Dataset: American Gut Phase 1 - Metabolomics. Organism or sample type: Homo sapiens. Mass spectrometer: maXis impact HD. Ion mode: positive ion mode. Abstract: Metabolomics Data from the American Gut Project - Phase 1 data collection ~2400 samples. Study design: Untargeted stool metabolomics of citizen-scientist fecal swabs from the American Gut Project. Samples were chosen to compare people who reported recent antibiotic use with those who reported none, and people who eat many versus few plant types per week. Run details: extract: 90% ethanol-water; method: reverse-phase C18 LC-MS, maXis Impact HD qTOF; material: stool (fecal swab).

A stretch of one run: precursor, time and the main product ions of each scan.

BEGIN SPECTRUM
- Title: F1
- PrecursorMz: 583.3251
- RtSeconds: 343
|mz|Height|
|-----|-----|
|581.2932|39|
|569.3860|11|
|542.8923|19|
|535.3416|33|
|534.8380|51|
|534.3386|100|
|532.8661|13|
|532.3609|18|
|531.8616|31|
|525.2957|14|
|523.2463|11|
|521.2783|18|
|421.2836|11|
|403.2532|12|
|341.3057|38|
|327.3022|11|
|317.0668|21|
|301.2783|12|
|251.0774|10|
|201.1608|13|
|199.1668|40|
|177.1106|18|
|155.0960|9|
|155.0078|43|
|133.0853|17|
|124.0791|11|
|98.9813|12|
|89.0575|25|
END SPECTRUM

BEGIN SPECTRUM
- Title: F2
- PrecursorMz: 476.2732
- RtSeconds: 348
|mz|Height|
|-----|-----|
|476.2759|79|
|474.2632|9|
|473.3383|23|
|473.2874|17|
|455.1499|12|
|452.2540|9|
|452.1798|10|
|449.1618|22|
|437.3252|10|
|435.2410|10|
|434.2473|20|
|433.2315|100|
|425.2748|9|
|424.7739|16|
|424.5151|9|
|419.3185|10|
|415.2172|16|
|357.2231|14|
|355.2424|13|
|313.2743|17|
|260.7595|9|
|211.9700|12|
|195.0015|17|
|185.1094|9|
|140.0657|10|
|133.1056|12|
|89.0585|9|
|83.0918|12|
END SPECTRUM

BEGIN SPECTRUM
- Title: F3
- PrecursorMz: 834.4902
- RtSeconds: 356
|mz|Height|
|-----|-----|
|739.5037|7|
|738.5079|36|
|737.5043|100|
|733.5439|3|
|719.4970|4|
|339.2326|2|
END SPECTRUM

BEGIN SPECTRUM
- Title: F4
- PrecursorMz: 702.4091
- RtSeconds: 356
|mz|Height|
|-----|-----|
|699.3428|3|
|627.4625|2|
|621.3961|3|
|607.4363|10|
|606.4272|30|
|605.4230|100|
|605.3145|2|
|587.4075|6|
|577.3568|2|
|243.1464|2|
|177.1093|6|
|133.0851|6|
|89.0586|5|
|87.0423|4|
END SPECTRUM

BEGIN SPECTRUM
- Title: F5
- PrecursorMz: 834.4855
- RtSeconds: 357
|mz|Height|
|-----|-----|
|739.5114|8|
|738.5069|33|
|737.5037|100|
|737.4235|2|
|734.5488|2|
|733.5521|2|
|719.5015|3|
|438.2972|2|
|133.0854|2|
|89.0583|3|
END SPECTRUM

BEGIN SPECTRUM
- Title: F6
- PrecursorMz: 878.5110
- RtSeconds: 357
|mz|Height|
|-----|-----|
|861.4838|3|
|784.5443|3|
|783.5380|12|
|782.5334|44|
|781.5299|100|
|778.5762|3|
|777.5818|3|
|440.3104|4|
|439.3041|10|
|438.2964|34|
|420.2875|2|
|284.2959|2|
|267.2888|3|
|266.2843|11|
END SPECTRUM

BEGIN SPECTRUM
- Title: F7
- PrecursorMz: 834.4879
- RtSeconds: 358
|mz|Height|
|-----|-----|
|739.5072|9|
|738.5067|36|
|737.5034|100|
|737.3860|2|
|733.5532|3|
END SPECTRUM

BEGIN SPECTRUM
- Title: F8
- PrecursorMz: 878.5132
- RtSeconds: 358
|mz|Height|
|-----|-----|
|803.5774|2|
|783.5369|10|
|782.5303|40|
|781.5308|100|
|777.5768|3|
|763.5208|3|
|439.2956|5|
|438.2987|18|
|267.2864|2|
|266.2846|6|
END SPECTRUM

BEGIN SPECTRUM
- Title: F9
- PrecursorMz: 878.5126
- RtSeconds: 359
|mz|Height|
|-----|-----|
|803.5732|3|
|784.5394|2|
|783.5357|11|
|782.5306|40|
|781.5292|100|
|778.5781|3|
|777.5784|4|
|763.5156|4|
|438.2964|10|
|266.2821|2|
END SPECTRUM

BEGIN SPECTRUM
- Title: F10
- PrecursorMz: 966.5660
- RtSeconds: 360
|mz|Height|
|-----|-----|
|891.6358|2|
|871.5908|13|
|870.5829|38|
|869.5809|100|
|869.4603|2|
|866.6236|3|
|865.6321|7|
|864.6115|2|
|851.5707|3|
|623.3229|4|
|482.3599|7|
|438.2971|3|
|177.1132|2|
END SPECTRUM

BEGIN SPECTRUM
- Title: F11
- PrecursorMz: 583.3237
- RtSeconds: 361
|mz|Height|
|-----|-----|
|583.3237|15|
|581.3286|6|
|581.2908|5|
|580.3279|5|
|576.8449|5|
|565.3146|4|
|542.8806|5|
|535.3428|29|
|534.8429|31|
|534.3418|100|
|533.3734|5|
|532.3635|23|
|531.8599|28|
|523.3439|5|
|523.2898|5|
|521.2674|5|
|421.2661|6|
|341.3098|21|
|333.1882|7|
|199.1229|7|
|177.1100|16|
|166.0892|8|
|155.0089|19|
|133.0850|16|
|124.0789|8|
|102.0688|7|
|89.0596|18|
|85.0984|8|
END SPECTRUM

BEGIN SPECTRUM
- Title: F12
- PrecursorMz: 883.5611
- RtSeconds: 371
|mz|Height|
|-----|-----|
|883.5626|100|
|882.0355|8|
|881.6197|1|
|881.5334|9|
|881.4205|1|
|880.6122|4|
|880.0543|3|
|879.6102|7|
|683.3731|1|
|526.3136|1|
|341.3101|1|
|291.2290|1|
|265.1638|1|
|243.1507|1|
|228.2036|5|
|227.1997|11|
|177.1093|1|
|166.0912|1|
|133.0845|2|
|89.0589|2|
END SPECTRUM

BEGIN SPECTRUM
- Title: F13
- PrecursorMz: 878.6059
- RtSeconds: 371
|mz|Height|
|-----|-----|
|878.6068|56|
|877.0765|6|
|876.5698|8|
|861.5794|3|
|228.2036|16|
|227.1999|100|
|221.1383|2|
|177.1118|7|
|133.0846|12|
|89.0595|10|
END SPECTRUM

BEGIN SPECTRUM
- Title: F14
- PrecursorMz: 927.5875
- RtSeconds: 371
|mz|Height|
|-----|-----|
|927.5892|100|
|926.0596|3|
|925.6420|1|
|925.5569|5|
|924.6383|3|
|924.5763|1|
|924.0803|1|
|923.6360|8|
|922.6349|1|
|907.6124|1|
|727.4184|1|
|464.3185|1|
|407.2032|1|
|341.3087|1|
|271.2243|1|
|229.2040|1|
|228.2031|8|
|227.1996|16|
|177.1112|1|
|133.0845|3|
|89.0583|2|
END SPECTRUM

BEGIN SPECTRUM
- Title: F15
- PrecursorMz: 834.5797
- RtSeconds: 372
|mz|Height|
|-----|-----|
|834.5798|83|
|833.0493|6|
|832.5446|6|
|818.5547|2|
|817.5541|5|
|228.2033|15|
|227.1999|100|
|177.1116|4|
|133.0852|12|
|89.0590|9|
END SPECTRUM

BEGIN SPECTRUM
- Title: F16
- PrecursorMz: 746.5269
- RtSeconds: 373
|mz|Height|
|-----|-----|
|746.5273|83|
|744.9969|4|
|744.4969|4|
|730.5018|3|
|729.5012|9|
|228.2031|16|
|227.2000|100|
|221.1378|2|
|177.1117|5|
|133.0851|11|
|89.0592|8|
END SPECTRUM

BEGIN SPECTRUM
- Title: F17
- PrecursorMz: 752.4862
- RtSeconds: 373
|mz|Height|
|-----|-----|
|752.4866|100|
|750.4536|3|
|749.9498|4|
|749.4493|5|
|551.3045|4|
|359.2941|4|
|228.2029|2|
|227.1994|3|
|177.1111|2|
|133.0848|3|
|89.0587|3|
END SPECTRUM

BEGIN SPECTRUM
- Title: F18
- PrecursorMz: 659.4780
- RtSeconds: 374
|mz|Height|
|-----|-----|
|659.4773|15|
|642.4502|3|
|641.4476|9|
|228.2034|15|
|227.1998|100|
|177.1111|3|
|133.0849|6|
|89.0593|7|
END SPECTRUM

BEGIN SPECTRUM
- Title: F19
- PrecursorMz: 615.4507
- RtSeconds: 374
|mz|Height|
|-----|-----|
|615.4512|13|
|598.4248|4|
|597.4203|13|
|228.2031|15|
|227.1998|100|
|177.1115|4|
|133.0853|6|
|89.0590|5|
END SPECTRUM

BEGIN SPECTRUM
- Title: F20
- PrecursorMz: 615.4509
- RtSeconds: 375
|mz|Height|
|-----|-----|
|615.4514|12|
|598.4247|4|
|597.4213|11|
|228.2037|16|
|227.2000|100|
|177.1113|2|
|133.0852|6|
|89.0592|5|
END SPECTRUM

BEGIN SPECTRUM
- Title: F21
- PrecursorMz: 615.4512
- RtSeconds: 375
|mz|Height|
|-----|-----|
|615.4517|17|
|598.4245|6|
|597.4216|16|
|228.2034|15|
|227.2000|100|
|177.1120|3|
|133.0848|6|
|89.0591|5|
END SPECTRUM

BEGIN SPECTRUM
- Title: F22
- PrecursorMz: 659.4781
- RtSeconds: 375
|mz|Height|
|-----|-----|
|659.4779|15|
|642.4510|3|
|641.4472|9|
|228.2035|15|
|227.2001|100|
|177.1122|3|
|133.0852|7|
|89.0592|5|
END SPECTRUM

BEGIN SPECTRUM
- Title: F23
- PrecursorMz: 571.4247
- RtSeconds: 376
|mz|Height|
|-----|-----|
|571.4243|8|
|554.3967|4|
|553.3953|14|
|228.2032|16|
|227.1999|100|
|177.1107|2|
|133.0851|5|
|89.0592|5|
END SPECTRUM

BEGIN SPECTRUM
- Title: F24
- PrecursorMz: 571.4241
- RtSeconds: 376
|mz|Height|
|-----|-----|
|571.4246|13|
|554.3987|6|
|553.3947|19|
|228.2033|15|
|227.2000|100|
|177.1113|3|
|133.0850|4|
|89.0589|4|
END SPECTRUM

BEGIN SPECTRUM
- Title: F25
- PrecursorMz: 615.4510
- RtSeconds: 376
|mz|Height|
|-----|-----|
|615.4506|12|
|598.4248|3|
|597.4213|10|
|228.2033|17|
|227.1998|100|
|177.1114|3|
|133.0851|6|
|89.0590|5|
END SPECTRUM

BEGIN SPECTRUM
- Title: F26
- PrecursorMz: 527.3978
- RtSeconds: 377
|mz|Height|
|-----|-----|
|527.3994|5|
|510.3716|4|
|509.3690|14|
|228.2035|15|
|227.1999|100|
|133.0847|4|
|89.0594|3|
END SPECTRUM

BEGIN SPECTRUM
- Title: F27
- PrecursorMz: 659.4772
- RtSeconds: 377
|mz|Height|
|-----|-----|
|659.4775|13|
|642.4495|3|
|641.4480|7|
|597.4215|2|
|228.2032|15|
|227.1998|100|
|177.1120|3|
|133.0849|6|
|89.0590|6|
END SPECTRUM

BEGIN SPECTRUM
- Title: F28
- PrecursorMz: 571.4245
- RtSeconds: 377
|mz|Height|
|-----|-----|
|571.4258|9|
|554.3990|4|
|553.3953|15|
|228.2036|14|
|227.2001|100|
|133.0848|4|
|89.0591|4|
END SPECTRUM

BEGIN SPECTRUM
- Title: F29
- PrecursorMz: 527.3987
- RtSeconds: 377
|mz|Height|
|-----|-----|
|527.3964|5|
|510.3716|5|
|509.3686|15|
|228.2030|16|
|227.2000|100|
|184.0720|8|
|133.0849|4|
|89.0592|3|
END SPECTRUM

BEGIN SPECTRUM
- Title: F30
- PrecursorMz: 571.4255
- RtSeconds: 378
|mz|Height|
|-----|-----|
|571.4247|9|
|554.3995|4|
|553.3951|13|
|228.2033|14|
|227.2000|100|
|133.0849|4|
|89.0594|4|
END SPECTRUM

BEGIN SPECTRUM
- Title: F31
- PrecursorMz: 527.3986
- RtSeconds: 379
|mz|Height|
|-----|-----|
|527.4001|5|
|524.3726|3|
|510.3715|5|
|509.3693|16|
|228.2036|17|
|227.2000|100|
|184.0724|11|
|133.0855|3|
|89.0589|3|
END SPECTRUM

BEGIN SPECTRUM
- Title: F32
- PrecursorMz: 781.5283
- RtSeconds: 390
|mz|Height|
|-----|-----|
|781.5304|100|
|779.9698|1|
|779.6760|1|
|779.5776|1|
|779.4241|15|
|778.5897|2|
|778.5148|1|
|778.4670|4|
|777.5762|5|
|777.4949|2|
|725.3991|1|
|721.3747|1|
|659.4568|1|
|611.3311|1|
|574.9874|1|
|476.8328|1|
|397.2838|1|
|325.2687|1|
|265.1705|2|
|227.1992|1|
|221.1346|1|
|177.1109|3|
|175.0937|1|
|139.1495|1|
|133.0846|5|
|116.0771|1|
|93.0738|1|
|89.0601|3|
END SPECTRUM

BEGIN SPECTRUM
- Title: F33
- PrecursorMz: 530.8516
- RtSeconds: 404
|mz|Height|
|-----|-----|
|530.8493|6|
|529.3275|24|
|528.3639|5|
|523.8474|3|
|522.8416|5|
|522.3430|8|
|519.8547|4|
|515.7980|4|
|473.3013|3|
|325.2737|3|
|293.2050|4|
|276.1589|5|
|257.2423|4|
|256.2341|13|
|255.2305|100|
|232.1254|8|
|231.2114|14|
|221.1362|6|
|216.1915|3|
|210.1132|3|
|177.1108|7|
|166.0932|4|
|133.0844|25|
|125.0024|4|
|124.0810|6|
|104.1071|3|
|89.0591|11|
|87.0434|5|
END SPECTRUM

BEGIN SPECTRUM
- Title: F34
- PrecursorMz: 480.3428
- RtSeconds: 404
|mz|Height|
|-----|-----|
|480.3450|100|
|478.3266|32|
|478.2819|12|
|477.7914|10|
|477.3167|47|
|465.3778|17|
|463.3456|14|
|459.3604|9|
|423.2999|12|
|421.2615|14|
|420.8642|12|
|420.2755|10|
|412.0694|10|
|406.3059|11|
|326.3452|12|
|310.3343|9|
|308.3334|73|
|306.3256|10|
|261.1816|9|
|198.0483|10|
|184.0803|10|
|177.1155|15|
|166.0695|10|
|147.0814|12|
|145.0994|9|
|142.0262|11|
|133.0822|10|
|124.0798|17|
END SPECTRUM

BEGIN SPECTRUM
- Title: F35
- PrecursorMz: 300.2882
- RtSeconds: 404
|mz|Height|
|-----|-----|
|300.2908|100|
|283.2567|11|
|282.2854|32|
|282.2248|8|
|281.2378|14|
|270.2775|18|
|263.2369|11|
|257.1063|6|
|256.0010|7|
|245.2252|15|
|243.2328|6|
|240.2344|9|
|218.1922|7|
|196.0392|10|
|183.1446|6|
|179.1419|9|
|163.0227|7|
|148.1155|6|
|142.1305|8|
|141.1251|23|
|137.1281|7|
|135.1134|7|
|133.1017|7|
|127.1105|12|
|125.1285|10|
|111.1180|15|
|109.0993|13|
|81.0713|18|
END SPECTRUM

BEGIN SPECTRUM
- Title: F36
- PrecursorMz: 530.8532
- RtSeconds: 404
|mz|Height|
|-----|-----|
|530.8513|8|
|529.3021|18|
|528.8714|2|
|528.7847|2|
|528.3724|3|
|523.3535|3|
|522.8401|7|
|522.3414|9|
|520.3635|4|
|479.2486|2|
|457.2858|4|
|257.2316|2|
|256.2348|16|
|255.2314|100|
|254.2247|2|
|254.1415|3|
|232.1274|4|
|221.1416|3|
|211.2039|4|
|210.1165|4|
|188.1068|3|
|177.1097|6|
|133.0862|8|
|109.1033|3|
|89.0588|9|
|87.0428|4|
END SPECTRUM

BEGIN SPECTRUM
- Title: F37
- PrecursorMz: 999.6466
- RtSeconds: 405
|mz|Height|
|-----|-----|
|999.6470|100|
|997.5035|12|
|996.6928|4|
|996.6118|2|
|996.4836|17|
|996.0619|2|
|995.6881|8|
|995.6065|2|
|995.4805|23|
|995.4120|4|
|935.4737|4|
|875.4353|2|
|849.5513|2|
|818.4185|2|
|816.4451|2|
|815.4238|2|
|635.3455|2|
|377.3081|2|
|299.2625|2|
|258.2436|2|
|257.2391|2|
|256.2357|10|
|255.2318|21|
|235.1414|3|
|211.1468|3|
|177.1067|3|
|133.0883|6|
|89.0593|6|
END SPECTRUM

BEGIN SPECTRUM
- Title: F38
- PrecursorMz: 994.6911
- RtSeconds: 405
|mz|Height|
|-----|-----|
|994.6938|40|
|992.4636|2|
|991.6256|3|
|936.4637|3|
|935.4601|3|
|877.4617|3|
|875.4525|3|
|816.4545|2|
|815.4250|4|
|755.4072|3|
|695.3752|2|
|635.3480|4|
|532.3461|2|
|387.3081|3|
|353.2119|5|
|299.2622|5|
|257.2351|2|
|256.2363|26|
|255.2324|100|
|255.1879|3|
|254.2025|3|
|225.1653|3|
|221.1366|2|
|179.0869|3|
|144.0756|2|
|133.0850|10|
|89.0603|6|
|87.0417|3|
END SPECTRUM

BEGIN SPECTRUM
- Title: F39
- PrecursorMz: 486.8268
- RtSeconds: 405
|mz|Height|
|-----|-----|
|485.3107|11|
|485.2670|6|
|479.3159|3|
|478.3134|7|
|413.2852|2|
|353.2653|2|
|293.2491|3|
|293.2025|2|
|257.2360|2|
|256.2334|16|
|255.2314|100|
|254.1365|2|
|232.1348|2|
|221.1644|3|
|212.2128|2|
|211.2048|10|
|188.0980|3|
|177.1673|4|
|177.1114|9|
|135.1151|3|
|133.0833|12|
|117.0908|2|
|115.0719|2|
|93.0729|3|
|89.0590|8|
|83.0851|3|
|81.0730|3|
END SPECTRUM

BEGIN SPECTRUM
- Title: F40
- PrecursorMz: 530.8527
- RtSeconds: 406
|mz|Height|
|-----|-----|
|530.8499|10|
|529.3007|34|
|528.3185|2|
|525.2802|4|
|522.8724|5|
|522.8412|6|
|522.3416|4|
|518.8472|3|
|486.0509|3|
|457.2762|5|
|377.2194|3|
|315.2140|4|
|296.1524|3|
|257.2287|2|
|256.2345|17|
|255.2306|100|
|255.1960|8|
|221.1351|5|
|211.2016|5|
|188.1035|6|
|184.0703|2|
|177.1145|4|
|170.2036|4|
|155.0975|4|
|133.0845|9|
|109.1029|4|
|89.0594|20|
END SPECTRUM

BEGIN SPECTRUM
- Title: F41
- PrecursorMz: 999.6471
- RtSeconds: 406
|mz|Height|
|-----|-----|
|999.6460|100|
|997.7047|2|
|997.4946|7|
|996.7040|4|
|996.6312|2|
|996.4919|8|
|995.6938|10|
|995.6045|2|
|995.4924|8|
|942.5261|1|
|939.4996|1|
|935.4476|1|
|877.5090|2|
|771.4532|2|
|755.3925|1|
|636.3392|1|
|635.3660|1|
|575.3328|2|
|569.3441|1|
|323.0815|1|
|257.2415|1|
|256.2332|9|
|255.2316|18|
|177.1151|2|
|144.0741|2|
|133.0867|1|
|131.0816|1|
|95.0904|1|
END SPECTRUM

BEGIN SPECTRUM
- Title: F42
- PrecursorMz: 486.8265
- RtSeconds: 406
|mz|Height|
|-----|-----|
|485.3038|6|
|485.2726|6|
|478.3148|5|
|471.3042|3|
|257.2361|2|
|256.2340|22|
|255.2313|100|
|211.2064|8|
|210.1183|2|
|188.1004|3|
|177.1102|3|
|166.0872|2|
|155.0996|2|
|135.1155|2|
|133.0841|8|
|95.0844|3|
|89.0587|8|
END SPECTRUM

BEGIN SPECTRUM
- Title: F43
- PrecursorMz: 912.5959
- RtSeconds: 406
|mz|Height|
|-----|-----|
|912.5969|100|
|910.5370|1|
|910.4524|3|
|909.6387|3|
|909.4506|6|
|908.6489|5|
|683.3815|2|
|669.3652|1|
|257.2369|2|
|256.2343|7|
|255.2318|7|
|133.0836|3|
|89.0600|1|
END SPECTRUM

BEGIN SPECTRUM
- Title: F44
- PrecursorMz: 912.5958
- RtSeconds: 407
|mz|Height|
|-----|-----|
|912.5971|100|
|911.0848|2|
|910.4547|2|
|909.6421|3|
|909.4489|4|
|908.6474|5|
|683.3813|2|
|257.2360|2|
|256.2341|6|
|255.2305|8|
|133.0850|2|
END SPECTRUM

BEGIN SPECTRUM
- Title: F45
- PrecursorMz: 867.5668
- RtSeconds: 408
|mz|Height|
|-----|-----|
|867.5674|100|
|865.6241|1|
|864.6168|5|
|863.6144|8|
|846.5883|1|
|639.3531|1|
|257.2374|1|
|256.2352|6|
|255.2315|9|
|133.0847|1|
|89.0589|1|
END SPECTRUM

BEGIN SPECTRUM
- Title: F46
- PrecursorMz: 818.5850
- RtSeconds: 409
|mz|Height|
|-----|-----|
|818.5851|68|
|802.5621|2|
|801.5607|6|
|256.2350|16|
|255.2314|100|
|177.1122|2|
|133.0851|8|
|89.0592|6|
END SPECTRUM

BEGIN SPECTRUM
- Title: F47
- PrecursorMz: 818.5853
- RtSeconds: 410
|mz|Height|
|-----|-----|
|818.5851|75|
|802.5629|3|
|801.5576|5|
|256.2346|16|
|255.2312|100|
|177.1112|3|
|133.0851|6|
|89.0591|6|
END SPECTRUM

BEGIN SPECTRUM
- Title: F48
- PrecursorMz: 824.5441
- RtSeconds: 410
|mz|Height|
|-----|-----|
|824.5444|100|
|821.5898|1|
|820.5917|4|
|595.3280|3|
|257.2375|1|
|256.2348|4|
|255.2320|4|
END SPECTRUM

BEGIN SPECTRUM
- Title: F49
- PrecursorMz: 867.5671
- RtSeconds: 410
|mz|Height|
|-----|-----|
|867.5665|100|
|865.6161|1|
|864.6169|4|
|863.6117|5|
|640.3611|1|
|639.3592|1|
|257.2372|1|
|256.2340|9|
|255.2317|12|
|133.0842|1|
|89.0595|1|
END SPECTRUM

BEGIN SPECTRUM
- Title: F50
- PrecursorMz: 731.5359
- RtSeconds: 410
|mz|Height|
|-----|-----|
|731.5347|15|
|714.5116|2|
|713.5059|5|
|257.2368|2|
|256.2348|18|
|255.2316|100|
|177.1118|2|
|133.0844|6|
|89.0589|6|
END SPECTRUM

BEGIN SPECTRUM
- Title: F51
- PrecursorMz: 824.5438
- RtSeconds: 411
|mz|Height|
|-----|-----|
|824.5450|100|
|821.5894|2|
|820.5869|4|
|595.3319|2|
|256.2342|4|
|255.2314|4|
END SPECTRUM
